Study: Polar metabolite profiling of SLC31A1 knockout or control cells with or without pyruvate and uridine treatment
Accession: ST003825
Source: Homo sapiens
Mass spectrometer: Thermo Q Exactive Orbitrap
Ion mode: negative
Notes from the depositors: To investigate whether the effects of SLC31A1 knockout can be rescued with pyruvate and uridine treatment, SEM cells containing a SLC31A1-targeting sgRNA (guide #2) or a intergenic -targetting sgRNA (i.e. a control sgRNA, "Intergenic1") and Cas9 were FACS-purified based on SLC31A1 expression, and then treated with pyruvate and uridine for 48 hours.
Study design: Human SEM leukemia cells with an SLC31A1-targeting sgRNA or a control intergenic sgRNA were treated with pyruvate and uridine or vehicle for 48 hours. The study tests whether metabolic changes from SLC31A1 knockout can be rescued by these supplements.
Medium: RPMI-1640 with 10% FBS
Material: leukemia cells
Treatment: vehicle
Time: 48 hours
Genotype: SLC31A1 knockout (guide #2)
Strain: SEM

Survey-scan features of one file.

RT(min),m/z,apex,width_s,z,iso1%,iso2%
7.48,242.028,3.2e5,26,-,-,-
7.48,98.025,2.3e5,48,-,-,-
7.48,131.018,2.3e5,7,-,-,-
7.48,105.016,1.8e5,12,-,-,-
7.48,170.010,1.3e5,37,-,-,-
7.48,404.044,9.5e4,13,-,-,-
7.48,171.103,7.9e4,6,-,-,-
7.48,330.048,7.6e4,30,-,-,-
7.48,112.040,7.5e4,13,-,-,-
7.50,127.999,3.5e5,49,-,-,-
7.50,479.085,2.8e5,25,-,-,-
7.50,476.086,2.8e5,19,-,-,-
7.50,283.264,2.6e5,52,-,-,-
7.50,575.108,1.6e5,16,1,25,-
7.50,364.053,1.5e5,18,-,-,-
7.50,381.032,1.3e5,15,-,-,-
7.50,419.064,1.3e5,16,-,-,-
7.50,593.118,1.2e5,16,-,-,-
7.50,272.944,1.1e5,9,-,-,-
7.50,475.090,1.1e5,18,-,-,-
7.50,176.028,9.9e4,9,-,-,-
7.50,251.041,8.4e4,22,-,-,-
7.50,422.004,8.1e4,8,-,-,-
7.53,229.987,1.4e6,3,1,10,-
7.53,162.041,8.2e5,33,-,-,-
7.53,276.988,6.7e5,3,-,-,-
7.53,275.980,3.8e5,3,-,-,-
7.53,193.035,2.8e5,42,-,-,-
7.53,303.975,2.6e5,3,-,-,-
7.53,229.036,2.3e5,34,-,-,-
7.53,273.977,2.3e5,5,-,-,-
7.53,398.058,1.4e5,21,-,-,-
7.53,135.986,1.3e5,18,-,-,-
7.53,156.001,1.2e5,18,-,-,-
7.53,394.760,1.1e5,6,-,-,-
7.53,112.004,8.8e4,15,-,-,-
7.55,324.066,4.2e5,24,1,20,-
7.55,125.007,1.5e5,42,-,-,-
7.55,445.100,1.4e5,26,-,-,-
7.55,185.987,1.3e5,39,-,-,-
7.55,167.005,1.0e5,15,-,-,-
7.55,407.063,9.9e4,5,-,-,-
7.55,270.946,9.5e4,8,-,-,-
7.55,366.971,9.5e4,12,-,-,-
7.55,216.015,7.9e4,13,-,-,-
7.57,403.061,1.9e5,16,-,-,-
7.57,571.077,1.2e5,15,-,-,-
7.58,87.009,1.1e6,40,-,-,-
7.58,80.965,1.1e6,37,-,-,-
7.58,382.064,2.6e5,21,-,-,-
7.58,189.052,2.5e5,37,-,-,-
7.58,100.040,1.9e5,31,-,-,-
7.58,301.056,1.5e5,16,-,-,-
7.58,325.998,1.3e5,27,-,-,-
7.58,151.997,1.1e5,15,-,-,-
7.58,408.059,8.9e4,16,-,-,-
7.58,433.063,8.2e4,9,-,-,-
7.58,181.014,7.7e4,9,-,-,-
7.60,262.057,2.8e5,19,-,-,-
7.60,183.000,2.1e5,34,-,-,-
7.60,95.980,2.0e5,31,-,-,-
7.60,219.176,1.8e5,40,-,-,-
7.60,333.083,1.6e5,33,-,-,-
7.60,93.035,1.5e5,31,-,-,-
7.60,115.076,1.1e5,6,-,-,-
7.60,84.009,9.5e4,18,-,-,-
7.63,110.025,3.0e5,40,-,-,-
7.63,157.123,2.1e5,52,-,-,-
7.63,381.079,1.4e5,21,-,-,-
7.63,187.098,9.9e4,12,-,-,-
7.63,272.089,7.5e4,13,-,-,-
7.65,259.977,5.3e5,6,-,-,-
7.65,71.014,4.5e5,6,-,-,-
7.65,419.085,2.7e5,27,-,-,-
7.65,380.052,2.3e5,10,-,-,-
7.65,234.062,1.9e5,7,-,-,-
7.65,375.057,1.5e5,28,-,-,-
7.65,129.031,1.3e5,13,-,-,-
7.65,152.035,1.1e5,13,-,-,-
7.65,379.069,1.0e5,13,-,-,-
7.65,230.989,9.5e4,7,-,-,-
7.65,255.063,8.6e4,9,-,-,-
7.65,168.984,8.2e4,16,-,-,-
7.68,76.970,3.1e5,33,-,-,-
7.68,163.017,2.0e5,7,-,-,-
7.68,192.040,1.5e5,24,-,-,-
7.68,248.078,1.3e5,28,-,-,-
7.68,347.062,1.0e5,42,-,-,-
7.70,433.080,1.5e6,11,1,19,-
7.70,381.049,8.2e5,9,1,12,-
7.70,276.041,6.5e5,14,-,-,-
7.70,362.042,5.4e5,10,-,-,-
7.70,432.084,4.1e5,13,-,-,-
7.70,363.074,4.0e5,7,1,13,-
7.70,378.049,3.9e5,9,-,-,-
7.70,477.070,3.7e5,11,-,-,-
7.70,362.055,3.2e5,14,-,-,-
7.70,495.080,2.3e5,11,1,21,-
7.70,465.070,1.3e5,13,-,-,-
7.70,475.055,1.2e5,6,-,-,-
7.70,377.053,1.1e5,15,-,-,-
7.70,361.058,1.1e5,15,-,-,-
7.70,349.059,1.1e5,23,-,-,-
7.70,351.075,9.4e4,12,-,-,-
7.70,402.992,8.9e4,18,-,-,-
7.70,494.084,8.0e4,9,-,-,-
7.70,351.038,7.9e4,9,-,-,-
7.70,321.065,7.7e4,21,-,-,-
7.70,389.073,5.5e5,28,1,20,-
7.70,191.056,4.9e5,13,-,-,-
7.70,165.019,2.2e5,43,-,-,-
7.70,173.046,1.9e5,10,-,-,-
7.70,395.064,1.4e5,12,-,-,-
7.70,362.079,1.4e5,7,-,-,-
7.70,121.041,1.2e5,31,-,-,-
7.70,204.052,1.1e5,15,-,-,-
7.70,345.028,9.6e4,11,-,-,-
7.70,87.045,8.3e4,15,-,-,-
7.73,201.041,9.4e5,57,1,10,-
7.73,191.039,6.8e5,30,-,-,-
7.73,391.089,6.3e5,25,1,22,-
7.73,223.046,2.9e5,20,-,-,-
7.73,295.068,2.7e5,13,-,-,-
7.73,353.009,2.6e5,15,-,-,-
7.73,86.025,2.6e5,36,-,-,-
7.73,349.015,2.4e5,15,1,11,-
7.73,380.065,1.8e5,11,-,-,-
7.73,327.047,1.6e5,9,-,-,-
7.73,96.977,1.5e5,30,-,-,-
7.73,229.959,1.4e5,15,-,-,-
7.73,258.023,1.3e5,9,-,-,-
7.73,305.024,1.3e5,12,-,-,-
7.73,153.067,1.2e5,12,-,-,-
7.73,205.035,1.1e5,18,-,-,-
7.73,175.014,1.0e5,13,-,-,-
7.73,170.046,1.0e5,12,-,-,-
7.73,136.994,9.0e4,13,-,-,-
7.73,169.008,8.6e4,6,-,-,-
7.73,112.004,8.6e4,7,-,-,-
7.73,262.018,8.1e4,13,-,-,-
7.73,115.076,8.0e4,7,-,-,-
7.73,405.086,8.0e4,10,-,-,-
7.73,185.112,7.9e4,9,-,-,-
7.75,287.053,2.9e5,12,1,9,-
7.75,71.014,4.6e5,6,-,-,-
7.75,111.020,1.8e5,21,-,-,-
7.75,365.073,1.4e5,28,-,-,-
7.75,247.994,8.0e4,9,-,-,-
7.75,129.031,8.0e4,6,-,-,-
7.75,489.089,7.6e4,7,-,-,-
7.78,174.013,5.1e5,34,-,-,-
7.78,91.022,2.3e5,34,-,-,-
7.78,376.050,2.1e5,18,-,-,-
7.78,179.056,1.8e5,31,-,-,-
7.78,266.998,1.3e5,16,-,-,-
7.80,337.078,1.1e5,12,-,-,-
7.82,459.099,1.3e5,28,-,-,-
7.83,291.053,1.3e6,7,1,9,-
7.83,446.991,8.0e5,6,1,15,-
7.83,160.992,7.1e5,25,-,-,-
7.83,425.094,3.7e5,21,1,25,-
7.83,290.057,3.4e5,6,-,-,-
7.83,278.041,2.8e5,13,-,-,-
7.83,283.067,2.0e5,19,-,-,-
7.83,220.984,2.0e5,8,-,-,-
7.83,247.063,1.9e5,7,-,-,-
7.83,441.089,1.8e5,18,-,-,-
7.83,247.027,1.7e5,4,-,-,-
7.83,372.079,1.6e5,18,-,-,-
7.83,212.002,1.5e5,19,-,-,-
7.83,198.986,1.5e5,40,-,-,-
7.83,189.021,1.4e5,18,-,-,-
7.83,313.034,1.1e5,4,-,-,-
7.83,127.021,9.8e4,7,-,-,-
7.83,397.063,8.2e4,18,-,-,-
7.85,366.073,7.8e5,9,-,-,-
7.85,163.019,1.3e6,7,-,-,-
7.85,219.051,1.0e6,19,-,-,-
7.85,162.970,7.2e5,9,-,-,-
7.85,201.052,6.7e5,12,-,-,-
7.85,163.083,3.4e5,6,-,-,-
7.85,102.976,2.7e5,10,-,-,-
7.85,167.021,2.6e5,9,-,-,-
7.85,153.031,1.9e5,51,-,-,-
7.85,160.025,1.6e5,49,-,-,-
7.85,227.202,9.5e4,4,-,-,-
7.85,280.983,8.3e4,7,-,-,-
7.85,275.022,8.2e4,6,-,-,-
7.85,275.980,8.1e4,4,-,-,-
7.85,449.007,7.6e4,4,-,-,-
7.88,349.039,1.6e6,13,-,-,-
7.88,185.009,1.2e6,12,-,-,-
7.88,71.014,7.7e5,7,-,-,-
7.88,249.042,5.7e5,9,-,-,-
7.88,515.035,4.0e5,9,1,26,-
7.88,213.982,3.7e5,48,-,-,-
7.88,369.085,3.5e5,9,-,-,-
7.88,291.072,2.8e5,10,-,-,-
7.88,354.069,2.3e5,10,-,-,-
7.88,144.002,2.0e5,9,-,-,-
